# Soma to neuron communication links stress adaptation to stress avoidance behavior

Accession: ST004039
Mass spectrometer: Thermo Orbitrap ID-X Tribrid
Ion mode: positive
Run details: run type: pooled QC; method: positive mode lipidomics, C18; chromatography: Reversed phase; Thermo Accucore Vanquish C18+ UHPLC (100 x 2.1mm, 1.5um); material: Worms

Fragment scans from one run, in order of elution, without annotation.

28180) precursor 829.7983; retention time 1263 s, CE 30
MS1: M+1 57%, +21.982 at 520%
88.8989 45
95.0855 123
109.1016 69
225.2228 114
272.2970 81
523.4704 355
524.4746 53
570.5468 999
571.5496 130

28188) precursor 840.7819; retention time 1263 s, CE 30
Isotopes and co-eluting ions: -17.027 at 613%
95.0856 749
97.1008 426
109.1009 578
135.1175 508
551.4896 773
552.5021 722
553.5059 527
579.5228 483
580.5358 999
581.5255 589

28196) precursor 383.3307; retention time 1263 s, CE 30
51.3547 280
82.6053 255
154.4700 273
263.9084 321
335.7919 249
383.3293 999

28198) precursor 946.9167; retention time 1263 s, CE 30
102.1274 999
103.1309 20

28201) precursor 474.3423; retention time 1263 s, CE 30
84.8856 364
88.1119 999
102.1278 654
109.9640 335
115.9040 317
402.4463 375
463.9814 343

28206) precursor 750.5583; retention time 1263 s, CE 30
88.1119 999
164.0579 41
304.0630 42
526.0024 43

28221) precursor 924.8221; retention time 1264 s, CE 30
111.0439 999
117.0694 496
130.9212 412
134.8201 359
605.5529 728
639.5342 408
651.5543 638
715.0961 375

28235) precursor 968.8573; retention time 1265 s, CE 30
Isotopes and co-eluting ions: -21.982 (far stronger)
363.0518 899
501.1654 868
618.5947 890
662.2692 941
709.7048 999

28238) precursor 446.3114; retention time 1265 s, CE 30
50.9763 255
88.1120 999
102.1281 294
109.1364 242
125.0215 241
292.7477 237

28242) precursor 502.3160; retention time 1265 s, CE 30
88.1119 999
102.1276 353
144.8573 187
145.8878 142

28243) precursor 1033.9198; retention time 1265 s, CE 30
109.9209 999
140.1522 835
165.8410 919
384.7567 973
703.7633 876

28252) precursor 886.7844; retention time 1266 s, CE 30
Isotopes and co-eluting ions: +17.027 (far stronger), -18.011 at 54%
95.0854 753
97.1013 622
109.1013 735
250.2528 528
587.5063 451
589.5217 760
601.5198 999
603.5367 588
604.5444 803
886.7929 593

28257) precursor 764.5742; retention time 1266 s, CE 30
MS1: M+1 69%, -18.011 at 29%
102.1274 999
314.2650 31
363.0882 39
431.5242 29

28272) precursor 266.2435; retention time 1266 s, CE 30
57.0639 42
93.9315 37
102.1275 999
130.1090 38
171.1674 40

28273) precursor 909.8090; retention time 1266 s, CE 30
102.1274 999
103.1307 78
441.4628 59

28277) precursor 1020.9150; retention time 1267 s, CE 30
149.7744 510
164.6628 420
196.9569 431
215.6856 487
577.5208 999
670.0591 466

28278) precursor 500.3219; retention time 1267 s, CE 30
58.9954 488
88.1120 999
102.1274 834
209.8584 467
304.9705 451
457.9772 467

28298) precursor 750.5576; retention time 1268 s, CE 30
88.1119 999
125.8787 76
142.8810 82
142.9561 78
193.8807 80
682.2794 78
700.9310 107
707.5594 78

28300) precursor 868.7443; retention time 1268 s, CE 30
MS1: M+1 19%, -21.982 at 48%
283.2448 58
868.7444 999

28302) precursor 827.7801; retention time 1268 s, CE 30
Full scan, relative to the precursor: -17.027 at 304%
95.0856 413
109.1001 265
162.9084 228
184.0740 999
217.8153 245
351.8086 226
553.5109 284

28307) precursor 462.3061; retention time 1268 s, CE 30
88.1119 999
101.8574 266
102.1275 609
129.0553 287
241.8580 269
285.2018 268
336.0433 267

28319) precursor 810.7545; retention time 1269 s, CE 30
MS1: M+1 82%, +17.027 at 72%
184.0737 589
233.7844 368
523.4728 605
536.9473 408
537.4875 999
539.4934 386
565.8289 447

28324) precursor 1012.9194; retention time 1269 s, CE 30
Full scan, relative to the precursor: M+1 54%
235.0799 999
319.0373 903
398.7367 841
508.4397 949

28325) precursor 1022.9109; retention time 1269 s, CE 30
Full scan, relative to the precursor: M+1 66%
135.5086 895
240.3837 999
240.4158 903

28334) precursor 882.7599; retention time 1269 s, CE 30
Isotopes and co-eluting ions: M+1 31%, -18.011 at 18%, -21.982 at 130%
98.0853 76
143.9423 42
250.2532 64
286.8497 42
288.1120 39
329.1675 40
482.8422 39
578.5179 44
739.1915 43
882.7571 999

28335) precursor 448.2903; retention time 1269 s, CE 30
75.6773 268
88.1119 999
102.1277 455
106.5397 374
111.5697 308
119.4666 261
162.5819 260
203.3462 293

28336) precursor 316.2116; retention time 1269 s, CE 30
56.6339 542
316.2138 999

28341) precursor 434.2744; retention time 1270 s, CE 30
52.5112 438
81.1292 462
88.1120 999
102.1273 706
164.6667 543

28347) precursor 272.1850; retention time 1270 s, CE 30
50.2372 999
112.2394 868
203.4229 980

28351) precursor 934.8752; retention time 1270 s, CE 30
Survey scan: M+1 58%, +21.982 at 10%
102.1275 999
103.1310 100
111.0439 31

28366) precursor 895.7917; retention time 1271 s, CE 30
109.1017 727
121.1010 548
499.0830 755
499.1786 630
613.5210 999

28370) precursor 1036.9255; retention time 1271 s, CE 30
148.1483 885
173.1883 999
379.4211 881
453.2330 964
955.6111 960

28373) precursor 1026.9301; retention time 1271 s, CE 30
108.5725 725
266.5248 705
422.6571 799
495.5753 999
538.2161 709

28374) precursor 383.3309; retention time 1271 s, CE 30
62.9969 160
112.8646 167
276.7504 163
338.9233 160
345.0195 171
383.3298 999

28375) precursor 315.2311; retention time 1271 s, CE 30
88.1123 999
101.5769 281
248.7527 285
285.3445 291

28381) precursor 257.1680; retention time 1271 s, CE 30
64.9141 162
124.1043 165
139.8785 160
257.1686 999

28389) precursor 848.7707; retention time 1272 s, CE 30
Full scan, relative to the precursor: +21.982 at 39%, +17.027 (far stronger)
95.0854 299
97.1009 210
109.1009 276
149.1319 196
549.4859 710
561.4878 175
563.5023 999
575.5057 199
589.5196 367
590.5252 195

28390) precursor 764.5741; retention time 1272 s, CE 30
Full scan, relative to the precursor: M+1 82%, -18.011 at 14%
102.1275 999
109.5509 25
205.8026 31
306.6523 28

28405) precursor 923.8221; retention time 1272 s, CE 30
102.1276 999
264.7153 164
786.3987 210

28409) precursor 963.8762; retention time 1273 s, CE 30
102.1274 999
366.9286 143
393.2175 160
846.0132 144

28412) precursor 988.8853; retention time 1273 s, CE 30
103.1309 999
104.1347 59
113.7494 40
227.1448 42
404.5763 40

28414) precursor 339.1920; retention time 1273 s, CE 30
80.6176 244
88.1124 423
102.1276 999
294.0934 253
327.4285 283

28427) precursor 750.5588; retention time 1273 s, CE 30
88.1119 999
116.0179 50
494.4943 67

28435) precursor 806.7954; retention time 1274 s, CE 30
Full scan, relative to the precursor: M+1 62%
88.1121 280
94.8835 204
184.0734 999
207.9316 217
765.1872 241

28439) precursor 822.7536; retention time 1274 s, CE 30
88.1123 940
184.0732 999
343.2638 843
404.0797 775
468.0863 843
471.0206 933
710.2412 870

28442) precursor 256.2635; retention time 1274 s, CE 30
57.9755 87
107.0337 82
124.8990 89
165.0886 99
256.2630 999

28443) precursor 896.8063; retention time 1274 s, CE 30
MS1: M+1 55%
250.2554 410
298.2061 202
611.5058 999
618.0516 273
633.3278 186

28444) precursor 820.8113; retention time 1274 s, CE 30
102.1278 395
115.0797 370
184.0739 999
196.9934 296
438.9246 310

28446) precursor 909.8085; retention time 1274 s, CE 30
363.0853 586
591.5797 999

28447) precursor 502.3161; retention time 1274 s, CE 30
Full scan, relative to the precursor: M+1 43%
75.6536 107
88.1119 999
89.3026 118
102.1277 204
109.1530 153
198.8606 131
250.5609 133
310.4437 122
421.5752 136

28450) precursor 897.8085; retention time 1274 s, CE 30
96.9024 416
100.9994 391
145.9107 465
197.1132 391
201.1645 467
215.8056 389
301.7653 390
584.6303 390
611.5018 427
612.5126 999

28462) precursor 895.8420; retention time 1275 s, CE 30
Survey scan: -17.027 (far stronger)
95.0855 970
97.1024 826
134.8315 732
241.1361 738
249.2612 710
289.1361 956
611.4991 999

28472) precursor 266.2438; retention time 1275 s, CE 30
53.5279 26
56.3461 25
57.9276 30
58.6365 25
65.5058 25
70.1975 28
78.4362 30
102.1274 999

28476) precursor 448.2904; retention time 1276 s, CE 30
61.9577 324
88.1119 999
102.1275 699
147.8592 386
381.7906 355

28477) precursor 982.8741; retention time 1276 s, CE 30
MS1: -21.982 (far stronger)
199.5619 959
207.4485 999
438.5718 897
506.4876 972

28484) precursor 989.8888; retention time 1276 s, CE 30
103.1313 999
105.2849 246
578.9882 279
683.7495 272

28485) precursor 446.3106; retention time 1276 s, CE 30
59.0892 513
88.1119 999
102.1277 821
112.1286 569

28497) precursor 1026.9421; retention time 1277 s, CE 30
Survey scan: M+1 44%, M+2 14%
178.9717 903
893.4247 999
988.4622 932

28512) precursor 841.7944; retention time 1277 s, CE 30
182.6500 987
234.4420 921
288.9970 999

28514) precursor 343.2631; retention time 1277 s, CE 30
54.6006 198
67.4515 236
102.1275 999
115.0937 226
173.4364 218
175.3353 234
